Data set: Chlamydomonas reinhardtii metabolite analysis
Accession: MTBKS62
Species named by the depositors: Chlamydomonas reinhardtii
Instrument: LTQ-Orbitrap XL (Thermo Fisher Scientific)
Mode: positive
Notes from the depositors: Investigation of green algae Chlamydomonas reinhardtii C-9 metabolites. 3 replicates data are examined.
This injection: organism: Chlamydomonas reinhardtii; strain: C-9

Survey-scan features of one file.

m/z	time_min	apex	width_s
163.0713	18.26	4.6e5	22
821.9069	18.41	7.0e5	533
158.9640	18.41	6.1e5	79
316.1502	18.41	5.2e5	22
609.2116	18.46	2.6e5	16
204.0979	18.58	2.6e5	23
822.4084	18.68	2.9e5	541
364.0651	18.74	5.3e5	74
305.0008	18.95	3.3e5	102
439.1420	18.99	9.4e5	17
283.0188	18.99	5.1e5	116
417.1601	18.99	2.2e5	17
434.1867	18.99	2.2e5	14
392.0340	19.13	7.7e5	42
460.0215	19.13	2.7e5	45
630.0819	19.13	2.3e5	33
370.0521	19.18	2.1e6	39
348.0701	19.22	1.5e7	36
695.1334	19.22	8.2e5	28
261.0369	19.22	5.0e5	90
717.1154	19.22	3.4e5	28
983.9465	19.22	2.5e5	39
275.1349	19.22	2.2e5	19
243.0264	19.31	3.6e5	77
193.0819	19.36	2.2e6	19
335.0638	19.36	1.0e6	28
190.0822	19.36	4.1e5	19
202.0475	19.54	5.9e5	17
234.1084	19.59	2.3e5	21
220.0928	19.69	4.4e5	21
324.0590	20.02	4.5e5	29
626.2501	20.28	2.1e5	16
527.1580	20.56	5.2e6	36
487.1656	20.56	1.5e6	33
1031.3276	20.56	1.4e6	16
522.2028	20.56	1.3e6	36
325.1128	20.56	1.1e6	33
595.1456	20.56	6.4e5	36
505.1762	20.56	5.6e5	36
1009.3457	20.56	4.6e5	16
